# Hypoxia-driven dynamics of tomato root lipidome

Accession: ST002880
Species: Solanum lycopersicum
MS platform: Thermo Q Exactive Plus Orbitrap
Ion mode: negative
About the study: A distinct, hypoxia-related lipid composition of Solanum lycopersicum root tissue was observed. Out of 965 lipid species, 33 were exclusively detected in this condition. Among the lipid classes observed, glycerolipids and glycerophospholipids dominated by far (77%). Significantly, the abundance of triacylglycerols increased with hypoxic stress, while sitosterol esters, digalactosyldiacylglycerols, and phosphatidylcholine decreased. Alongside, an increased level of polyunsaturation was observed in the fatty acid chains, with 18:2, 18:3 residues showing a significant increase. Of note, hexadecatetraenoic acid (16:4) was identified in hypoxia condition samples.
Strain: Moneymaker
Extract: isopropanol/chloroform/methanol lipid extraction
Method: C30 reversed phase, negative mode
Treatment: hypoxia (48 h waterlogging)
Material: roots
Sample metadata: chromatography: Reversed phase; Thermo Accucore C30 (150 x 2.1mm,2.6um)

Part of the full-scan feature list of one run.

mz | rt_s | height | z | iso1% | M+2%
154.973 | 4 | 4.1e5 | - | - | -
336.859 | 4 | 1.7e5 | - | - | -
248.961 | 4 | 1.4e5 | - | - | -
156.894 | 9 | 1.4e5 | - | - | -
162.892 | 10 | 2.1e5 | - | - | -
158.892 | 10 | 7.8e4 | - | - | -
203.883 | 11 | 7.1e4 | - | - | -
159.893 | 12 | 1.3e5 | - | - | -
206.883 | 13 | 1.1e5 | - | - | -
230.956 | 13 | 7.6e4 | - | - | -
222.878 | 14 | 9.9e4 | - | - | -
161.893 | 14 | 9.5e4 | - | - | -
219.878 | 14 | 7.2e4 | - | - | -
216.879 | 14 | 6.7e4 | - | - | -
131.034 | 15 | 5.4e5 | 1 | 6 | -
293.176 | 15 | 3.5e5 | 1 | 21 | -
205.839 | 15 | 2.9e5 | - | - | -
207.836 | 15 | 2.9e5 | - | - | -
197.807 | 15 | 1.4e5 | - | - | -
195.810 | 15 | 1.2e5 | - | - | -
162.838 | 15 | 1.1e5 | - | - | -
160.841 | 15 | 1.0e5 | - | - | -
255.822 | 15 | 6.6e4 | - | - | -
257.819 | 15 | 6.5e4 | - | - | -
200.884 | 16 | 6.8e4 | - | - | -
220.877 | 17 | 8.2e4 | - | - | -
164.894 | 17 | 7.3e4 | - | - | -
196.854 | 17 | 5.9e4 | - | - | -
160.892 | 20 | 1.5e5 | - | - | -
101.923 | 21 | 8.4e4 | - | - | -
157.862 | 23 | 8.9e4 | - | - | -
162.838 | 23 | 7.9e4 | - | - | -
205.839 | 24 | 4.8e5 | - | - | -
207.836 | 24 | 4.2e5 | - | - | -
197.807 | 24 | 4.1e5 | - | - | -
195.810 | 24 | 3.0e5 | - | - | -
168.835 | 24 | 2.0e5 | - | - | -
199.804 | 24 | 2.0e5 | - | - | -
209.833 | 24 | 1.4e5 | - | - | -
170.832 | 25 | 2.9e5 | - | - | -
179.892 | 25 | 1.8e5 | - | - | -
172.829 | 25 | 1.6e5 | 1 | 10 | -
165.893 | 25 | 1.2e5 | - | - | -
153.868 | 25 | 7.5e4 | - | - | -
255.822 | 25 | 7.3e4 | - | - | -
257.819 | 25 | 7.1e4 | - | - | -
181.889 | 25 | 7.0e4 | - | - | -
247.880 | 25 | 6.0e4 | - | - | -
134.921 | 26 | 8.8e4 | - | - | -
160.841 | 27 | 1.0e5 | - | - | -
114.933 | 28 | 2.8e5 | - | - | -
241.914 | 29 | 1.2e5 | - | - | -
213.910 | 29 | 1.2e5 | - | - | -
115.915 | 29 | 7.2e4 | - | - | -
146.921 | 30 | 2.0e5 | - | - | -
115.916 | 31 | 7.4e4 | - | - | -
201.113 | 31 | 4.3e5 | - | - | -
137.023 | 31 | 2.9e5 | - | - | -
195.810 | 31 | 2.4e5 | - | - | -
215.128 | 31 | 1.6e5 | - | - | -
229.144 | 31 | 9.3e4 | - | - | -
201.076 | 31 | 7.0e4 | - | - | -
213.113 | 31 | 6.8e4 | - | - | -
113.925 | 34 | 6.1e5 | - | - | -
100.925 | 34 | 4.0e5 | - | - | -
133.922 | 34 | 4.0e5 | - | - | -
257.909 | 34 | 4.0e5 | - | - | -
213.918 | 34 | 2.1e5 | - | - | -
116.924 | 35 | 7.2e4 | - | - | -
101.923 | 36 | 1.2e5 | - | - | -
187.926 | 36 | 7.4e4 | - | - | -
115.878 | 36 | 6.1e4 | - | - | -
134.921 | 37 | 1.1e5 | - | - | -
244.849 | 37 | 8.2e4 | - | - | -
115.924 | 37 | 8.1e4 | - | - | -
171.931 | 38 | 6.8e4 | - | - | -
100.925 | 38 | 4.2e5 | - | - | -
130.928 | 38 | 1.8e5 | - | - | -
115.915 | 38 | 8.3e4 | - | - | -
117.935 | 39 | 4.4e5 | - | - | -
131.914 | 39 | 3.1e5 | - | - | -
216.853 | 39 | 8.7e4 | - | - | -
102.931 | 39 | 8.3e4 | - | - | -
248.961 | 39 | 7.3e4 | - | - | -
115.923 | 39 | 6.3e4 | - | - | -
147.926 | 39 | 6.6e4 | - | - | -
101.923 | 40 | 1.2e5 | - | - | -
303.899 | 41 | 3.6e5 | 1 | 26 | 8
200.858 | 41 | 2.8e5 | - | - | -
190.921 | 41 | 1.7e5 | - | - | -
146.927 | 41 | 1.4e5 | 1 | 19 | -
117.924 | 41 | 1.2e5 | - | - | -
144.928 | 41 | 6.8e4 | - | - | -
163.921 | 41 | 6.4e4 | - | - | -
133.922 | 41 | 4.5e5 | - | - | -
199.850 | 41 | 4.0e5 | - | - | -
160.935 | 41 | 8.8e4 | - | - | -
117.918 | 42 | 4.1e5 | - | - | -
106.040 | 42 | 7.7e4 | - | - | -
115.960 | 42 | 6.3e4 | - | - | -
134.921 | 43 | 1.3e5 | - | - | -
210.916 | 43 | 6.9e4 | - | - | -
201.858 | 43 | 6.8e4 | - | - | -
173.081 | 43 | 6.0e5 | - | - | -
131.034 | 43 | 5.7e5 | - | - | -
159.065 | 43 | 4.5e5 | - | - | -
293.176 | 43 | 4.1e5 | 1 | 18 | -
201.113 | 43 | 1.6e5 | - | - | -
119.923 | 43 | 1.4e5 | - | - | -
207.836 | 43 | 1.3e5 | - | - | -
112.998 | 43 | 1.1e5 | - | - | -
205.839 | 43 | 9.5e4 | - | - | -
279.072 | 43 | 8.0e4 | - | - | -
153.868 | 43 | 6.6e4 | - | - | -
215.129 | 43 | 6.3e4 | - | - | -
128.927 | 45 | 8.3e4 | - | - | -
100.925 | 47 | 4.0e5 | 1 | 9 | 10
114.933 | 47 | 3.8e5 | - | - | -
101.940 | 47 | 2.3e5 | - | - | -
130.928 | 47 | 2.0e5 | - | - | -
174.925 | 47 | 1.3e5 | - | - | -
343.852 | 47 | 7.3e4 | - | - | -
146.922 | 48 | 3.0e5 | - | - | -
342.855 | 48 | 2.3e5 | - | - | -
341.857 | 48 | 2.0e5 | - | - | -
148.918 | 48 | 1.8e5 | - | - | -
146.938 | 48 | 1.2e5 | - | - | -
200.851 | 48 | 1.1e5 | - | - | -
148.938 | 48 | 8.4e4 | - | - | -
119.931 | 48 | 7.9e4 | - | - | -
142.928 | 48 | 5.8e5 | - | - | -
133.922 | 48 | 4.8e5 | 1 | 10 | -
147.920 | 48 | 2.0e5 | - | - | -
196.921 | 48 | 1.0e5 | - | - | -
151.988 | 48 | 7.8e4 | - | - | -
340.860 | 48 | 7.7e4 | - | - | -
287.904 | 48 | 6.0e4 | - | - | -
101.932 | 49 | 3.5e5 | - | - | -
136.891 | 50 | 5.2e5 | - | - | -
183.897 | 50 | 2.4e5 | - | - | -
261.914 | 50 | 2.3e5 | - | - | -
260.916 | 50 | 1.6e5 | - | - | -
160.978 | 50 | 8.6e4 | - | - | -
129.878 | 50 | 8.3e4 | - | - | -
385.115 | 51 | 5.4e5 | - | - | -
337.078 | 51 | 4.4e5 | - | - | -
325.093 | 51 | 3.4e5 | - | - | -
112.980 | 51 | 3.0e5 | - | - | -
557.180 | 51 | 2.2e5 | - | - | -
623.240 | 51 | 2.1e5 | - | - | -
421.091 | 51 | 2.1e5 | - | - | -
659.218 | 51 | 2.0e5 | - | - | -
112.945 | 51 | 1.9e5 | - | - | -
255.028 | 51 | 1.8e5 | - | - | -
289.072 | 51 | 1.7e5 | - | - | -
268.031 | 51 | 1.7e5 | - | - | -
112.988 | 51 | 1.6e5 | - | - | -
397.127 | 53 | 6.0e5 | - | - | -
280.909 | 53 | 5.9e5 | - | - | -
348.054 | 53 | 5.6e5 | - | - | -
270.880 | 53 | 5.2e5 | - | - | -
391.081 | 53 | 4.8e5 | - | - | -
365.109 | 53 | 4.7e5 | - | - | -
244.877 | 53 | 4.5e5 | - | - | -
332.922 | 53 | 4.5e5 | - | - | -
421.163 | 53 | 4.5e5 | - | - | -
186.918 | 53 | 4.3e5 | - | - | -
322.893 | 53 | 4.3e5 | - | - | -
348.101 | 53 | 4.2e5 | - | - | -
423.179 | 53 | 4.2e5 | - | - | -
437.158 | 53 | 4.0e5 | - | - | -
213.963 | 53 | 3.9e5 | - | - | -
256.903 | 53 | 3.6e5 | - | - | -
152.883 | 53 | 3.5e5 | - | - | -
228.903 | 53 | 3.4e5 | - | - | -
312.865 | 53 | 3.3e5 | - | - | -
425.101 | 53 | 3.3e5 | - | - | -
246.874 | 53 | 3.2e5 | - | - | -
338.867 | 53 | 3.2e5 | - | - | -
567.209 | 53 | 3.1e5 | - | - | -
348.896 | 53 | 3.1e5 | - | - | -
306.919 | 53 | 3.0e5 | - | - | -
228.993 | 53 | 3.0e5 | - | - | -
150.886 | 53 | 2.9e5 | - | - | -
316.948 | 53 | 2.9e5 | - | - | -
240.028 | 53 | 2.7e5 | - | - | -
369.132 | 53 | 2.7e5 | - | - | -
215.032 | 53 | 2.7e5 | - | - | -
260.851 | 53 | 2.7e5 | - | - | -
127.037 | 53 | 2.6e5 | - | - | -
119.946 | 53 | 2.4e5 | - | - | -
439.174 | 53 | 2.4e5 | - | - | -
455.170 | 53 | 2.4e5 | - | - | -
469.091 | 53 | 2.4e5 | - | - | -
469.194 | 53 | 2.3e5 | - | - | -
160.915 | 53 | 2.3e5 | - | - | -
369.083 | 53 | 2.2e5 | - | - | -
257.088 | 53 | 2.2e5 | - | - | -
425.159 | 53 | 2.1e5 | - | - | -
357.122 | 53 | 2.1e5 | - | - | -
272.877 | 53 | 2.1e5 | - | - | -
314.862 | 53 | 2.1e5 | - | - | -
319.059 | 53 | 2.1e5 | - | - | -
265.057 | 53 | 2.1e5 | - | - | -
555.224 | 53 | 2.0e5 | - | - | -
471.187 | 53 | 1.9e5 | - | - | -
350.051 | 53 | 1.9e5 | - | - | -
262.848 | 53 | 1.8e5 | - | - | -
367.152 | 53 | 1.8e5 | - | - | -
152.995 | 53 | 1.8e5 | - | - | -
423.161 | 53 | 1.7e5 | - | - | -
188.915 | 53 | 1.7e5 | - | - | -
555.164 | 53 | 1.7e5 | - | - | -
132.867 | 53 | 1.7e5 | - | - | -
324.890 | 53 | 1.7e5 | - | - | -
467.075 | 53 | 1.6e5 | - | - | -
277.085 | 53 | 1.6e5 | - | - | -
364.096 | 53 | 1.6e5 | - | - | -
298.109 | 53 | 1.5e5 | - | - | -
296.063 | 53 | 1.5e5 | - | - | -
405.169 | 53 | 1.5e5 | - | - | -
185.045 | 53 | 1.5e5 | - | - | -
305.052 | 53 | 1.5e5 | - | - | -
453.154 | 53 | 1.4e5 | - | - | -
101.023 | 53 | 1.4e5 | - | - | -
277.120 | 53 | 1.4e5 | - | - | -
459.164 | 53 | 1.4e5 | - | - | -
187.024 | 53 | 1.4e5 | - | - | -
305.003 | 53 | 1.3e5 | - | - | -
381.132 | 53 | 1.3e5 | - | - | -
267.028 | 53 | 1.3e5 | - | - | -
279.088 | 53 | 1.3e5 | - | - | -
189.003 | 53 | 1.3e5 | - | - | -
221.030 | 53 | 1.2e5 | - | - | -
669.246 | 53 | 1.1e5 | - | - | -
286.854 | 53 | 1.1e5 | - | - | -
363.130 | 53 | 1.0e5 | - | - | -
226.012 | 53 | 1.0e5 | - | - | -
319.095 | 53 | 9.7e4 | - | - | -
520.183 | 53 | 9.5e4 | - | - | -
134.864 | 53 | 9.5e4 | - | - | -
299.091 | 55 | 5.0e5 | - | - | -
145.013 | 55 | 4.7e5 | - | - | -
157.050 | 55 | 4.3e5 | - | - | -
575.076 | 55 | 4.3e5 | - | - | -
474.177 | 55 | 3.5e5 | 1 | 41 | -
212.921 | 55 | 3.2e5 | - | - | -
113.023 | 55 | 3.0e5 | - | - | -
225.061 | 55 | 2.8e5 | - | - | -
327.122 | 55 | 2.7e5 | - | - | -
159.029 | 55 | 2.7e5 | - | - | -
399.124 | 55 | 2.4e5 | - | - | -
437.204 | 55 | 2.2e5 | - | - | -
237.025 | 55 | 1.9e5 | - | - | -
333.111 | 55 | 1.8e5 | - | - | -
371.136 | 55 | 1.8e5 | - | - | -
365.137 | 55 | 1.8e5 | - | - | -
510.154 | 55 | 1.7e5 | - | - | -
423.088 | 55 | 1.7e5 | - | - | -
349.105 | 55 | 1.7e5 | - | - | -
129.975 | 55 | 1.7e5 | - | - | -
359.054 | 55 | 1.6e5 | - | - | -
172.024 | 55 | 1.5e5 | - | - | -
393.077 | 55 | 1.5e5 | - | - | -
318.090 | 55 | 1.5e5 | - | - | -
427.098 | 55 | 1.5e5 | - | - | -
269.106 | 55 | 1.4e5 | - | - | -
196.025 | 55 | 1.4e5 | - | - | -
247.046 | 55 | 1.3e5 | - | - | -
363.122 | 55 | 1.1e5 | - | - | -
250.057 | 55 | 9.7e4 | - | - | -
211.061 | 55 | 8.9e4 | - | - | -
479.120 | 56 | 1.7e5 | - | - | -
202.892 | 56 | 1.3e5 | - | - | -
296.882 | 56 | 1.3e5 | - | - | -
405.140 | 56 | 1.3e5 | - | - | -
255.091 | 58 | 5.7e5 | - | - | -
249.062 | 58 | 4.4e5 | - | - | -
435.130 | 58 | 2.5e5 | - | - | -
248.093 | 58 | 1.8e5 | - | - | -
429.213 | 58 | 1.7e5 | - | - | -
265.120 | 60 | 6.0e5 | - | - | -
337.151 | 60 | 5.8e5 | - | - | -
589.091 | 60 | 5.0e5 | - | - | -
261.134 | 60 | 4.4e5 | - | - | -
407.184 | 60 | 4.3e5 | - | - | -
449.204 | 60 | 4.2e5 | - | - | -
147.065 | 60 | 4.1e5 | - | - | -
283.118 | 60 | 4.0e5 | - | - | -
358.130 | 60 | 4.0e5 | - | - | -
327.145 | 60 | 3.9e5 | - | - | -
271.119 | 60 | 3.9e5 | - | - | -
291.136 | 60 | 3.9e5 | - | - | -
229.108 | 60 | 3.8e5 | - | - | -
301.130 | 60 | 3.8e5 | - | - | -
435.188 | 60 | 3.8e5 | - | - | -
355.177 | 60 | 3.6e5 | - | - | -
433.115 | 60 | 3.6e5 | - | - | -
281.140 | 60 | 3.5e5 | - | - | -
273.135 | 60 | 3.4e5 | - | - | -
186.113 | 60 | 3.4e5 | - | - | -
287.114 | 60 | 3.2e5 | - | - | -
329.088 | 60 | 3.2e5 | - | - | -
371.172 | 60 | 3.2e5 | - | - | -
181.050 | 60 | 3.1e5 | - | - | -
193.050 | 60 | 3.1e5 | - | - | -
465.199 | 60 | 3.1e5 | - | - | -
237.077 | 60 | 3.0e5 | - | - | -
103.039 | 60 | 2.9e5 | - | - | -
167.034 | 60 | 2.8e5 | - | - | -
177.019 | 60 | 2.8e5 | - | - | -
201.076 | 60 | 2.7e5 | - | - | -
299.115 | 60 | 2.7e5 | - | - | -
203.092 | 60 | 2.7e5 | - | - | -
477.235 | 60 | 2.6e5 | - | - | -
411.203 | 60 | 2.6e5 | - | - | -
267.124 | 60 | 2.6e5 | - | - | -
214.144 | 60 | 2.6e5 | - | - | -
259.119 | 60 | 2.5e5 | - | - | -
393.177 | 60 | 2.4e5 | - | - | -
273.098 | 60 | 2.4e5 | - | - | -
279.135 | 60 | 2.4e5 | - | - | -
625.272 | 60 | 2.3e5 | - | - | -
329.125 | 60 | 2.3e5 | - | - | -
477.104 | 60 | 2.3e5 | - | - | -
567.055 | 60 | 2.2e5 | - | - | -
115.039 | 60 | 2.2e5 | - | - | -
373.188 | 60 | 2.2e5 | - | - | -
463.183 | 60 | 2.1e5 | - | - | -
179.055 | 60 | 2.1e5 | - | - | -
439.231 | 60 | 2.1e5 | - | - | -
445.172 | 60 | 2.0e5 | - | - | -
278.089 | 60 | 2.0e5 | - | - | -
437.218 | 60 | 1.9e5 | - | - | -
375.167 | 60 | 1.9e5 | - | - | -
453.213 | 60 | 1.8e5 | - | - | -
391.163 | 60 | 1.7e5 | - | - | -
165.018 | 60 | 1.7e5 | - | - | -
251.129 | 60 | 1.7e5 | - | - | -
653.303 | 60 | 1.7e5 | - | - | -
143.034 | 60 | 1.7e5 | - | - | -
409.186 | 60 | 1.6e5 | - | - | -
183.066 | 60 | 1.5e5 | - | - | -
333.194 | 60 | 1.5e5 | - | - | -
413.219 | 60 | 1.5e5 | - | - | -
193.035 | 60 | 1.5e5 | - | - | -
207.051 | 60 | 1.5e5 | - | - | -
224.093 | 60 | 1.5e5 | - | - | -
507.245 | 60 | 1.4e5 | - | - | -
325.130 | 60 | 1.3e5 | - | - | -
497.224 | 61 | 6.1e5 | - | - | -
203.128 | 61 | 5.9e5 | - | - | -
315.182 | 61 | 5.9e5 | - | - | -
612.040 | 61 | 5.8e5 | - | - | -
283.155 | 61 | 5.8e5 | - | - | -
213.113 | 61 | 5.7e5 | - | - | -
239.092 | 61 | 5.6e5 | - | - | -
271.061 | 61 | 5.6e5 | - | - | -
177.055 | 61 | 5.3e5 | - | - | -
117.018 | 61 | 5.2e5 | - | - | -
225.113 | 61 | 5.1e5 | - | - | -
285.135 | 61 | 4.9e5 | - | - | -
158.977 | 61 | 4.6e5 | - | - | -
281.046 | 61 | 4.6e5 | - | - | -
431.229 | 61 | 4.5e5 | - | - | -
415.199 | 61 | 4.4e5 | - | - | -
217.108 | 61 | 4.4e5 | - | - | -
425.182 | 61 | 4.4e5 | - | - | -
315.146 | 61 | 4.3e5 | - | - | -
243.124 | 61 | 4.1e5 | - | - | -
117.054 | 61 | 4.1e5 | - | - | -
313.129 | 61 | 4.1e5 | - | - | -
157.086 | 61 | 4.1e5 | - | - | -
343.213 | 61 | 4.1e5 | - | - | -
463.089 | 61 | 4.1e5 | - | - | -
321.171 | 61 | 4.0e5 | - | - | -
385.188 | 61 | 3.9e5 | - | - | -
175.097 | 61 | 3.9e5 | - | - | -
353.161 | 61 | 3.8e5 | - | - | -
215.092 | 61 | 3.8e5 | - | - | -
379.162 | 61 | 3.8e5 | - | - | -
257.103 | 61 | 3.8e5 | - | - | -
583.261 | 61 | 3.7e5 | - | - | -
569.245 | 61 | 3.7e5 | - | - | -
565.193 | 61 | 3.6e5 | - | - | -
271.155 | 61 | 3.6e5 | - | - | -
167.107 | 61 | 3.6e5 | - | - | -
493.099 | 61 | 3.5e5 | - | - | -
349.988 | 61 | 3.5e5 | - | - | -
163.039 | 61 | 3.5e5 | - | - | -
311.150 | 61 | 3.5e5 | - | - | -
112.988 | 61 | 3.5e5 | - | - | -
469.230 | 61 | 3.5e5 | - | - | -
227.071 | 61 | 3.4e5 | - | - | -
377.182 | 61 | 3.4e5 | - | - | -
365.182 | 61 | 3.3e5 | - | - | -
305.118 | 61 | 3.3e5 | - | - | -
203.056 | 61 | 3.2e5 | - | - | -
241.108 | 61 | 3.2e5 | - | - | -
357.192 | 61 | 3.2e5 | - | - | -
